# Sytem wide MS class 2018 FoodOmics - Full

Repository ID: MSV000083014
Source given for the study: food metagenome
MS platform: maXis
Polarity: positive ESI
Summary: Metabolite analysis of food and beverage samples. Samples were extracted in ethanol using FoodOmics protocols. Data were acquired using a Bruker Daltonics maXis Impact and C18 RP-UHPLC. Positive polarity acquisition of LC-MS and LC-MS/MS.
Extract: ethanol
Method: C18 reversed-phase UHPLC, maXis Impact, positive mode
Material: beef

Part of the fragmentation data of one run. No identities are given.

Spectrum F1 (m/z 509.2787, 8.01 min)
<MZ>509.2787 184.0725 453.2193 104.1075 240.0984</MZ>
<ab>999 105 88 54 47</ab>

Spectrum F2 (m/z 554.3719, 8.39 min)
<MZ>554.3733 340.3250</MZ>
<ab>999 38</ab>

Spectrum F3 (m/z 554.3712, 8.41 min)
<MZ>554.3705 123.1153</MZ>
<ab>999 29</ab>

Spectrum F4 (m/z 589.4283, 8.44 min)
<MZ>589.4293 587.5493 184.0720</MZ>
<ab>999 144 18</ab>

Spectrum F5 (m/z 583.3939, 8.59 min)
<MZ>583.3915 558.0127</MZ>
<ab>999 36</ab>

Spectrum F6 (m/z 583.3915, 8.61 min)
<MZ>583.3926</MZ>
<ab>999</ab>

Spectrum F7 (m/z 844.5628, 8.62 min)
<MZ>184.0736 844.5718 661.5018 785.4968 786.4965 842.5528 662.5039</MZ>
<ab>999 315 205 171 114 103 101</ab>

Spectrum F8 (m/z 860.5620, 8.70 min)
<MZ>184.0733 858.5831 799.5090 185.0779 860.5539 675.5137 800.5408</MZ>
<ab>999 191 144 112 103 89 61</ab>

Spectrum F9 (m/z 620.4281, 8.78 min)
<MZ>540.0059 477.9891 558.0173 475.9934 455.9881 393.9688 413.9777 541.0066 415.9730 331.9532 289.9424 351.9594 478.9903 457.9849 229.1430 269.9342 373.9690 329.9586 333.9477 494.0038 353.9525 559.0197 290.9282 287.9476 311.9484 349.9619 352.9438 125.9930</MZ>
<ab>999 424 393 219 182 159 154 125 119 94 78 72 66 53 48 47 42 42 40 39 36 35 35 35 29 29 29 29</ab>

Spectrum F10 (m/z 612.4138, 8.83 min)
<MZ>612.4129</MZ>
<ab>999</ab>

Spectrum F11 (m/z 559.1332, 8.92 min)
<MZ>559.1320 559.4207</MZ>
<ab>999 81</ab>

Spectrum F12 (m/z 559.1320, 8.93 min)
<MZ>559.1308 559.4242</MZ>
<ab>999 41</ab>

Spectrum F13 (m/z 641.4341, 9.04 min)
<MZ>641.4368 184.0720</MZ>
<ab>999 21</ab>

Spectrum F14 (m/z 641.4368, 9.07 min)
<MZ>641.4363 184.0761</MZ>
<ab>999 21</ab>

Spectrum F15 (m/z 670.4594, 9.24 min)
<MZ>670.4580 184.0721</MZ>
<ab>999 122</ab>

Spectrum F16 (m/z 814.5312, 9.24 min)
<MZ>184.0734 812.5406 629.4821 757.5159 341.3068 207.9967 185.0743 673.5057 753.4642 814.5283 630.4725 674.5233 811.5336 146.9807 124.9986 628.4739 627.4551 630.5264 758.5187 200.9530 754.4796 605.5489 674.4810 657.5178</MZ>
<ab>999 215 165 101 99 95 95 92 72 69 63 41 39 39 39 38 37 37 36 35 33 31 30 28</ab>

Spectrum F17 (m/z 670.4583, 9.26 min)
<MZ>670.4585 184.0755</MZ>
<ab>999 22</ab>

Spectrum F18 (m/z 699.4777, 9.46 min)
<MZ>699.4771 90.5612</MZ>
<ab>999 24</ab>

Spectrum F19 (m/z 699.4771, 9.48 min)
<MZ>699.4778 184.0755 226.9519 633.1425</MZ>
<ab>999 42 31 26</ab>

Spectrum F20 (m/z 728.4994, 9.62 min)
<MZ>728.5006 184.0740 339.2887 337.2778 335.2595 307.2993 388.8539</MZ>
<ab>999 444 124 77 62 51 49</ab>

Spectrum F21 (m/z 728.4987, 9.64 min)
<MZ>728.5000 184.0730 335.2587 339.2894 340.2953 392.2959 123.1136 320.8646 226.9509</MZ>
<ab>999 300 126 123 49 38 38 37 31</ab>

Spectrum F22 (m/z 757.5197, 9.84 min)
<MZ>184.0735 757.5206 335.2570 125.0002 185.0759 226.9516 277.2139 615.5060 351.2528 184.0386 135.1158 334.1443 754.5004 617.5203 123.1177</MZ>
<ab>999 415 86 42 33 30 29 29 27 26 25 21 19 18 17</ab>

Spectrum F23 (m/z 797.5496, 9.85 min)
<MZ>184.0730 613.4810 737.4716 614.4834 797.5444 185.0777 738.4752 146.9815 795.6115 794.6050 611.4685 735.4567 612.4593 736.4621 794.5319 186.0789 124.9999 573.4902 657.5123 795.5308 615.4971 655.4901 739.4877 407.2409 780.5385</MZ>
<ab>999 182 126 74 65 51 45 43 43 34 32 25 21 21 19 19 18 18 17 17 17 17 16 15 15</ab>

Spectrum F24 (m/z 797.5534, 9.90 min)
<MZ>184.0730 613.4838 737.4769 614.4872 185.0751 797.5495 738.4713 794.6052 146.9802 86.0972 611.4633 615.4871 735.4523 655.4903 795.6109 782.5670 794.5381 125.0008 736.4612 639.4875</MZ>
<ab>999 166 148 79 67 62 60 47 41 40 35 27 26 25 25 25 24 24 19 17</ab>

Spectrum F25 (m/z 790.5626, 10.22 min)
<MZ>184.0724 605.5482 611.4633 733.5105 185.0761 146.9814 735.4550 734.5181 612.4829 606.5569 756.5598 587.5305 216.9248 246.0878 788.5707</MZ>
<ab>999 154 98 85 79 76 73 42 34 33 28 27 27 26 25</ab>

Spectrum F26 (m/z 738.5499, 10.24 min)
<MZ>738.5496 184.0731 226.9513 601.5202 735.5213 200.9468</MZ>
<ab>999 460 64 63 38 32</ab>

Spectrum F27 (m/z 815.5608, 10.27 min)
<MZ>184.0735 815.5595 146.9822 185.0770 207.9984 158.9638 629.4769 812.5141 757.5165 124.9948 200.9500 812.6017</MZ>
<ab>999 293 65 50 41 39 32 32 30 27 25 23</ab>

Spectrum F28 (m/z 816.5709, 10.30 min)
<MZ>184.0739 816.5684 185.0767 814.5536 759.5330 146.9819 758.5114 813.5388 207.9982 158.9638 186.0781</MZ>
<ab>999 101 79 61 43 41 39 36 35 31 30</ab>

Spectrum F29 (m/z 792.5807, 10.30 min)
<MZ>184.0731 146.9820 605.5488 708.4570 611.4666 792.5787 246.0866 613.4759 735.4562 525.3947 733.5187 734.5262 737.4685 612.4658 649.3885 587.5400 187.0118 738.4756 226.9511 402.2400 736.4669 719.4691 86.0961</MZ>
<ab>999 238 135 124 104 101 99 95 85 83 77 58 56 51 49 48 47 47 41 40 40 39 35</ab>

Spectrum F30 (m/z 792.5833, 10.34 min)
<MZ>184.0736 146.9805 605.5574 611.4680 792.5905 733.5159 246.0862 708.4597 613.4789 790.5668 226.9523 735.4585 649.3846 86.0967 737.4731 606.5521 734.5150 612.4786 595.4709 185.0766 587.5433 736.5336 609.5229</MZ>
<ab>999 272 158 151 148 142 130 121 109 101 97 94 86 70 64 59 59 53 50 48 42 41 39</ab>

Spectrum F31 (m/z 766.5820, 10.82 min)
<MZ>766.5820 226.9514 146.9810 707.5020 708.5035 184.0724 158.9617 279.2689 709.5095 430.2692 623.5197 605.5258 337.2664 484.3229 624.5063 90.9784</MZ>
<ab>999 36 36 22 19 17 11 11 9 8 8 7 7 7 6 6</ab>

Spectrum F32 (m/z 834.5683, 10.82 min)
<MZ>766.5812 767.5873 768.5826 226.9494 362.9285 216.9213 788.5512</MZ>
<ab>999 485 160 155 45 38 36</ab>

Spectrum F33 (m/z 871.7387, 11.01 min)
<MZ>869.7209 871.7377 321.2395 226.9518 252.8757 613.4920 667.2264 300.8972 587.4598 641.5139 295.2173 571.4786 577.5239</MZ>
<ab>999 975 169 64 59 59 55 52 46 43 40 39 36</ab>

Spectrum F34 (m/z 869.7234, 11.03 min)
<MZ>869.7231 321.2431 226.9527 613.4740 430.9190 615.5081 158.9648</MZ>
<ab>999 152 133 81 56 54 50</ab>

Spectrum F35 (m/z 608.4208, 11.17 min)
<MZ>608.4221 200.9518 336.9254 135.0022 216.9243</MZ>
<ab>999 230 44 33 33</ab>

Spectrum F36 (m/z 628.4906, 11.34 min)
<MZ>560.5009 561.5061 226.9507 561.4529 562.5038 158.9638 90.9770 216.9256 625.4009</MZ>
<ab>999 333 104 82 74 68 52 49 43</ab>

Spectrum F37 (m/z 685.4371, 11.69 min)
<MZ>685.4373</MZ>
<ab>999</ab>

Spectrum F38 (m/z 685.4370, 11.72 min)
<MZ>685.4372</MZ>
<ab>999</ab>

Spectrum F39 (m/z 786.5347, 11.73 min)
<MZ>124.0866 125.0833 123.0906 607.3898 608.3905 226.9508 663.4622 551.3309 122.0964 216.9240 495.2640</MZ>
<ab>999 356 100 60 39 38 33 32 31 30 24</ab>

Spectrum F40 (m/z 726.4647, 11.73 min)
<MZ>685.4365 686.4404 687.4445 688.4485</MZ>
<ab>999 498 109 15</ab>

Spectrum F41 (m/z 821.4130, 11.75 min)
<MZ>685.4373 686.4396 687.4406 165.1168 226.9500 216.9227 688.4336</MZ>
<ab>999 551 137 33 29 26 23</ab>

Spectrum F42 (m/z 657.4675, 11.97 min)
<MZ>589.4839 590.4878 588.5331 226.9489 216.9257 591.4866</MZ>
<ab>999 374 135 85 61 53</ab>

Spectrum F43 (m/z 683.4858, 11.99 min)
<MZ>615.4969 616.5010 617.5097 216.9241 226.9459</MZ>
<ab>999 472 103 57 55</ab>

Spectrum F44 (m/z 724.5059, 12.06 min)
<MZ>588.5337 589.5361 685.4373 590.5375 226.9528 686.4415 216.9208</MZ>
<ab>999 366 157 134 58 57 55</ab>

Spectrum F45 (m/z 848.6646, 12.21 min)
<MZ>848.6581 846.7272 845.7128 226.9483 336.9279 200.9518</MZ>
<ab>999 109 75 59 59 48</ab>

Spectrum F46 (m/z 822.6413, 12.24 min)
<MZ>822.6437 226.9500 264.2650 158.9621 216.9237</MZ>
<ab>999 46 42 35 33</ab>

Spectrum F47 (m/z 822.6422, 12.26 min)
<MZ>822.6448 226.9549 216.9227 158.9665</MZ>
<ab>999 58 35 26</ab>

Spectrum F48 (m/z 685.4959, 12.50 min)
<MZ>617.5135 618.5157 619.5188 158.9616</MZ>
<ab>999 310 98 45</ab>

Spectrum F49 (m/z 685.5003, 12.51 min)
<MZ>617.5131 618.5119 619.5217 226.9544 683.4252</MZ>
<ab>999 360 104 55 32</ab>

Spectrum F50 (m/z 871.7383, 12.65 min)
<MZ>871.7378 869.7209 226.9532 615.4951 806.6581 589.4761 293.2150 362.9258</MZ>
<ab>999 331 118 90 63 61 56 50</ab>

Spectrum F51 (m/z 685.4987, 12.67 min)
<MZ>617.5131 618.5166 619.5226 90.9760 313.2692 226.9538</MZ>
<ab>999 421 120 53 23 21</ab>
